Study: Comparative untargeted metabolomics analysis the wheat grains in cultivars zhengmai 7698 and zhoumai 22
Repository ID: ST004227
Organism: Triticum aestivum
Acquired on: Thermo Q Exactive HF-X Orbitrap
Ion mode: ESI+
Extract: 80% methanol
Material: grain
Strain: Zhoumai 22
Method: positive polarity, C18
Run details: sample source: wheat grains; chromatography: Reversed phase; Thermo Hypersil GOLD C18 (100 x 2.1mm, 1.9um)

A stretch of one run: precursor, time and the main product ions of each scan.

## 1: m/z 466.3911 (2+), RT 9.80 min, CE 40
m/z	I(rel)
71.0862	5.3
131.0016	20.2
149.0121	13.0
169.6221	4.9
206.6404	5.3
282.2791	4.2
295.1942	4.5
313.2050	12.0
320.2258	5.7
325.7549	100.0
326.2568	33.8
338.2365	14.9
466.3926	8.8

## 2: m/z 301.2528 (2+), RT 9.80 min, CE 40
m/z	I(rel)
56.9646	3.2
160.6167	27.1
161.1184	4.1
169.6219	64.7
170.1237	9.8
176.6299	7.0
178.6273	20.6
179.1290	3.0
301.2522	100.0

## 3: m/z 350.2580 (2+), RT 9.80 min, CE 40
m/z	I(rel)
56.9655	5.2
57.0707	12.7
71.0862	8.3
85.1017	4.7
95.0860	5.1
112.0284	17.7
131.0016	18.9
149.0122	11.7
223.0490	9.6
231.1431	15.2
295.1945	9.8
313.2050	24.0
314.2088	3.5
319.1942	3.1
320.2436	5.0
322.2590	15.4
331.2151	4.8
336.2209	5.2
340.2697	10.0
350.2569	100.0
368.2648	9.4
387.2415	5.4

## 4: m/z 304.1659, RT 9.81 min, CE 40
m/z	I(rel)
213.3557	100.0
213.3813	22.0
300.9659	31.4

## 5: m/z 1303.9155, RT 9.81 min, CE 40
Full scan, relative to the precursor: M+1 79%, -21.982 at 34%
m/z	I(rel)
98.9846	4.1
104.1073	15.7
124.9999	20.5
184.0733	100.0
522.3553	18.5
782.5688	26.6
1303.9182	9.3

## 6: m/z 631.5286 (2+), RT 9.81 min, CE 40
m/z	I(rel)
215.2686	5.6
304.2484	4.8
320.2436	17.6
322.2592	52.7
323.2616	4.5
338.2545	4.6
340.2697	47.8
341.2726	4.1
350.2548	100.0
350.7589	8.4
351.2572	5.7
354.2841	4.7
368.2648	53.8
382.2811	9.8
490.2870	10.5
490.7908	5.8
631.5223	32.4

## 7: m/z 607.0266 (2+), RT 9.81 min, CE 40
m/z	I(rel)
95.0857	5.3
104.1071	20.1
131.0016	24.8
149.0120	14.4
169.6220	6.7
206.6406	9.8
213.4046	12.6
213.4283	10.3
282.2787	4.3
295.1935	5.2
300.9687	6.0
301.2524	6.3
313.2048	18.8
320.2245	7.5
325.7547	100.0
326.2566	26.0
338.2362	21.3
339.2357	4.5
412.2719	5.6
466.3907	49.0
466.8925	24.4

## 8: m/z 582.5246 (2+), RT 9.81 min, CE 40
m/z	I(rel)
160.6168	23.8
169.6220	44.8
170.1238	5.6
178.6274	12.2
301.2523	100.0
301.7543	24.5
441.8883	42.9
442.3900	17.1

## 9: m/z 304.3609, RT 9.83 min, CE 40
m/z	I(rel)
213.4241	55.7
213.4500	100.0
300.9662	37.8

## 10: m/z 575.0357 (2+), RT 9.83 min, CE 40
m/z	I(rel)
81.0705	7.8
95.0859	7.5
170.6387	7.2
293.2639	59.4
293.7652	29.2
294.2643	9.2
302.2690	65.4
302.7706	30.2
303.2691	10.2
304.2488	4.1
309.2765	6.0
311.2745	7.8
320.2436	5.0
322.2592	22.2
323.2612	6.5
340.2698	11.8
433.8996	100.0
434.4011	73.2
434.9011	23.3
442.9049	14.7
443.4063	10.5
575.0378	31.4

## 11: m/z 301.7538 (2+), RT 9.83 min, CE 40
m/z	I(rel)
56.9655	6.5
160.6167	45.1
161.1185	8.4
169.6219	100.0
170.1237	20.0
176.6298	9.1
178.6273	29.3
179.1288	6.6
301.7542	59.1

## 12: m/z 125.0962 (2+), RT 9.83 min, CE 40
m/z	I(rel)
53.3313	4.0
55.0185	7.8
55.0550	33.1
69.0341	13.5
69.0705	11.2
79.0547	15.6
81.0704	14.4
83.0498	29.1
83.0863	5.2
89.8853	3.7
91.0546	11.2
97.0652	4.9
97.1017	4.7
98.9849	4.5
107.0860	24.5
125.0964	100.0
181.4774	3.5
186.4529	3.8
219.7452	5.8
219.7851	3.7
221.6521	8.2
221.6739	5.6

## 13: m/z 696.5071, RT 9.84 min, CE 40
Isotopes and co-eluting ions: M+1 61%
m/z	I(rel)
56.9656	13.9
295.1948	27.3
300.9832	4.5
313.2051	100.0
314.2084	5.2
327.2220	5.0
331.2159	29.3
338.2356	4.6
366.2330	6.9
369.2309	11.6
415.2367	75.5

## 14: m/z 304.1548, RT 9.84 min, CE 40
m/z	I(rel)
216.0398	100.0

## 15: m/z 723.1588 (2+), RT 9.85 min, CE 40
m/z	I(rel)
146.9819	6.8
160.6169	18.4
169.6219	37.7
170.1241	6.2
178.6273	14.4
300.9553	4.9
301.2526	100.0
301.7542	30.0
441.8887	57.2
442.3897	24.1
599.5004	5.3

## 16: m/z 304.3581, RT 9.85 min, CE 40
m/z	I(rel)
216.0181	100.0
216.0530	33.2

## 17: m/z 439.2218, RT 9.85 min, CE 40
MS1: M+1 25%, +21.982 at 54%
m/z	I(rel)
90.9771	1.2
158.9650	0.6
176.9926	9.3
215.7527	1.9
304.2614	0.7
439.2220	100.0

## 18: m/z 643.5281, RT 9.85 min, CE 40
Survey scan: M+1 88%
m/z	I(rel)
61.9892	0.9
67.0548	0.9
218.0972	5.4
218.1228	1.7
286.9899	4.2
300.9609	1.9
375.3987	0.9
558.5571	1.0
643.5274	100.0

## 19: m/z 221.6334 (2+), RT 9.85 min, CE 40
m/z	I(rel)
55.0551	9.1
57.0705	5.8
58.0659	51.2
67.0549	53.6
69.0706	12.5
79.0546	5.1
81.0704	91.0
83.0860	9.9
90.9771	59.1
93.0700	4.5
95.0860	100.0
96.0808	6.6
96.0890	7.5
97.1012	5.0
109.1015	63.0
110.1047	5.1
123.1170	28.4
137.1327	10.5
138.0910	5.6
151.1482	8.3
160.0760	4.3
165.1637	4.5

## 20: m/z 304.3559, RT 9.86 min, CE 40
m/z	I(rel)
213.7584	100.0
213.7847	41.8
300.9512	26.9

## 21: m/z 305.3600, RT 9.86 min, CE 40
m/z	I(rel)
87.9042	19.2
94.9366	19.8
118.0109	21.6
119.9538	20.4
215.9791	35.9
216.0137	100.0
218.0346	18.6
300.9751	29.1

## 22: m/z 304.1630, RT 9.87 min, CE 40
m/z	I(rel)
215.5843	100.0

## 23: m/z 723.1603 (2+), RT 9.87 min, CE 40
m/z	I(rel)
146.9816	8.3
160.6166	23.5
169.6219	42.3
170.1234	6.5
178.6272	14.8
300.9797	5.2
301.2525	100.0
301.7542	27.0
441.8883	61.0
442.3904	28.5
599.5064	6.2

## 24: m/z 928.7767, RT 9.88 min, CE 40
m/z	I(rel)
71.0861	4.0
84.9598	9.5
214.0811	44.2
214.1072	16.7
300.9504	12.9
318.2097	8.5
320.2246	17.7
336.2195	13.7
338.2362	62.3
339.2376	5.2
366.2316	100.0
532.0441	4.2

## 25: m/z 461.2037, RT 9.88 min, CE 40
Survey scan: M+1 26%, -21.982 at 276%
m/z	I(rel)
124.9377	8.4
180.9640	1.1
198.9745	0.7
214.0647	0.8
214.1011	0.6
461.2034	100.0

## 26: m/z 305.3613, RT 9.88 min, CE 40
m/z	I(rel)
50.9598	18.3
211.0667	19.1
215.9868	60.1
216.0235	100.0
216.0512	32.2
227.0721	21.0
300.9510	41.3

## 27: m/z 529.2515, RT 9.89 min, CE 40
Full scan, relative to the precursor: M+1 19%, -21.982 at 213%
m/z	I(rel)
124.9378	11.9
198.9744	97.7
437.2040	100.0
461.2041	13.2
529.2514	92.0

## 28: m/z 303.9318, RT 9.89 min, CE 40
m/z	I(rel)
216.5223	100.0
300.9738	28.9

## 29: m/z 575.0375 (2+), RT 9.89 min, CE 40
m/z	I(rel)
81.0704	9.9
95.0860	9.4
170.6385	6.5
293.2639	59.2
293.7650	30.8
294.2644	8.1
302.2692	77.2
302.7707	37.6
303.2702	10.8
309.2773	7.7
311.2747	10.9
311.7759	5.6
320.2434	7.4
322.2594	28.7
323.2613	7.0
340.2697	14.6
433.8998	100.0
434.4012	75.5
434.9015	24.5
442.9061	14.7
443.4073	13.1
575.0385	41.7

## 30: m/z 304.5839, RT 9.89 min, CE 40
m/z	I(rel)
216.0212	100.0
300.9629	45.9

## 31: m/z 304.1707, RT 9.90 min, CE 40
m/z	I(rel)
216.0086	82.9
216.0449	100.0
300.9776	47.9

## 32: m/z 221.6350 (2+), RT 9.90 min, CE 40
m/z	I(rel)
55.0549	5.7
57.0705	5.6
58.0659	67.3
67.0549	41.3
69.0706	11.0
79.0546	5.6
81.0705	79.9
83.0859	7.9
90.9771	100.0
93.0701	5.6
95.0860	93.9
96.0809	8.7
96.0892	5.4
97.1013	6.2
109.1015	50.2
123.1169	24.6
137.1329	9.8
138.0915	6.1
148.0755	4.8
151.1479	5.5
165.1637	4.4
300.9510	10.6

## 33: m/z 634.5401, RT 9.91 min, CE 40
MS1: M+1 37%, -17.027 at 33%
m/z	I(rel)
73.0878	5.2
81.9086	5.0
90.9769	18.4
158.9645	7.5
214.0405	93.2
226.9516	19.9
300.9645	26.3
304.2614	26.9
324.2580	12.4
325.2617	13.3
342.2702	8.8
343.2717	8.7
352.2528	14.9
353.2650	100.0
354.2698	6.7
362.9254	7.3
370.2657	12.4
371.2661	15.5

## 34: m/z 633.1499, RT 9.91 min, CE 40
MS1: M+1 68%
m/z	I(rel)
216.0126	3.9
216.0325	3.9
300.9550	5.6
320.2437	5.5
321.2462	9.6
322.2606	13.2
323.2615	24.7
324.2579	11.4
339.2568	2.6
340.2708	10.5
341.2724	22.1
342.2696	10.2
350.2542	18.7
351.2564	33.7
352.2536	16.0
368.2657	13.3
369.2678	22.3
370.2643	11.5
382.2808	2.7
383.2833	3.6
384.2822	3.4
633.1502	100.0

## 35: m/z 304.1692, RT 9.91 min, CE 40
m/z	I(rel)
300.9548	100.0

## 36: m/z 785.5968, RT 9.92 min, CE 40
m/z	I(rel)
86.0970	21.3
125.0000	18.2
184.0734	100.0
185.0771	13.3

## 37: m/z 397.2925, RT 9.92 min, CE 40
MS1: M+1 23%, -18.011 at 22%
m/z	I(rel)
56.9654	0.7
84.9603	4.8
300.9704	0.7
318.2108	1.7
320.2261	3.6
336.2205	1.8
338.2365	12.2
366.2315	16.3
397.2923	100.0

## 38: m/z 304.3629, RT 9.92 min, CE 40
m/z	I(rel)
214.0288	95.2
214.0555	100.0
300.9648	56.3

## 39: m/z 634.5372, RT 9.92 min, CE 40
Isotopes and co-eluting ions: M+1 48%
m/z	I(rel)
90.9774	11.5
158.9638	10.5
226.9531	27.9
300.9494	24.3
304.2609	25.9
324.2593	16.4
325.2617	15.5
342.2698	16.1
343.2683	11.4
352.2064	7.8
352.2551	24.5
353.2651	100.0
362.9295	12.2
370.2656	10.6
371.2672	18.9
388.9952	9.0
488.4926	7.9

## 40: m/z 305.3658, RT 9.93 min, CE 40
m/z	I(rel)
215.9910	51.0
216.0258	100.0
216.0464	49.8
216.0651	22.0
300.9485	29.0
300.9829	20.6

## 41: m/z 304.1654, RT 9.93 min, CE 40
m/z	I(rel)
216.0150	28.1
216.0405	100.0
300.9811	24.8

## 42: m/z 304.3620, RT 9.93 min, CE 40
m/z	I(rel)
300.9723	100.0

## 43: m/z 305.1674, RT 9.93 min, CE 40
m/z	I(rel)
71.8888	25.5
215.9825	41.5
216.0204	100.0
216.1268	24.8
216.1565	23.0
300.9573	53.2

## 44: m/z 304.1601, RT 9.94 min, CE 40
m/z	I(rel)
300.9539	100.0

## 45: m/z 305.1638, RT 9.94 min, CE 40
m/z	I(rel)
108.9545	18.7
119.9050	25.3
215.9869	65.7
216.0225	100.0
300.9650	54.9

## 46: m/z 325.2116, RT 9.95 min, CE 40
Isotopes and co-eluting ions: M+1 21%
m/z	I(rel)
325.1208	0.8
325.1389	0.5
325.2113	100.0
325.2825	0.7
325.3015	0.5

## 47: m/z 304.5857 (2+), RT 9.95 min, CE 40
m/z	I(rel)
216.0415	100.0
216.0681	92.2

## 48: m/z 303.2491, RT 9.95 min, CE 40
m/z	I(rel)
60.9588	5.9
76.0618	25.7
76.0675	22.5
94.0243	6.1
161.1181	5.9
216.0268	21.2
216.0645	11.3
300.9605	12.5
303.2513	100.0

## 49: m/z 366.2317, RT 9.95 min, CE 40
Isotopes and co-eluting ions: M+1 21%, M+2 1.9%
m/z	I(rel)
56.9656	5.0
84.9603	43.1
214.9934	3.4
318.2107	8.2
320.2263	28.5
336.2209	12.5
338.2366	81.0
339.2402	7.8
366.2317	100.0

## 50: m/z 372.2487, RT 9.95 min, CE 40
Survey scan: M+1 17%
m/z	I(rel)
90.9771	100.0
214.9869	6.0
304.2608	44.2

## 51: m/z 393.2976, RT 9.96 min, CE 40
m/z	I(rel)
90.9772	4.3
325.2112	100.0
326.2148	12.9
393.2981	13.5

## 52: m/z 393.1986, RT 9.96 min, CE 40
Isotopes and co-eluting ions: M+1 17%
m/z	I(rel)
90.9771	5.2
325.2113	100.0
326.2149	10.9

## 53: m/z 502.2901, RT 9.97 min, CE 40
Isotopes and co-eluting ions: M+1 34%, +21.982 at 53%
m/z	I(rel)
86.0970	17.7
124.9999	6.1
163.0156	6.3
195.0031	100.0
308.2950	7.5

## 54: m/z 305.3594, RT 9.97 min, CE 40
m/z	I(rel)
114.9147	24.9
173.1972	24.4
215.9603	25.2
215.9970	97.2
216.0041	100.0
216.0379	49.2
216.0757	25.7
300.9649	47.3

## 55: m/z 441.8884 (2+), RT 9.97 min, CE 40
m/z	I(rel)
160.6168	21.3
169.6220	52.2
170.1238	9.2
176.6298	6.0
178.6274	16.2
301.2525	100.0
301.7544	32.2
441.8887	10.9

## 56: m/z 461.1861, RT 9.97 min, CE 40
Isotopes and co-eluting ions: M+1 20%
m/z	I(rel)
90.9771	15.3
325.2113	100.0
326.2149	7.9
393.1995	7.1

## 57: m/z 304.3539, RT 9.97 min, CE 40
m/z	I(rel)
214.9165	48.4
214.9426	100.0
300.9799	23.1

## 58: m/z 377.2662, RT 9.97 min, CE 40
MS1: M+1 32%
m/z	I(rel)
56.9654	0.9
69.0703	0.7
84.9377	0.6
214.8960	1.1
214.9288	3.4
300.9501	0.9
300.9870	0.9
319.1944	5.1
320.1971	0.8
331.1635	0.5
337.2041	3.8
377.2630	100.0

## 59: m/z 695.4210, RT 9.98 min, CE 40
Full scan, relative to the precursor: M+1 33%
m/z	I(rel)
325.2115	100.0
326.2150	5.4
393.1979	4.2
627.4340	16.0

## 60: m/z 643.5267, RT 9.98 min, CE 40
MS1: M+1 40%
m/z	I(rel)
220.1325	0.7
300.9405	1.5
300.9833	2.9
341.1861	3.4
643.5279	100.0
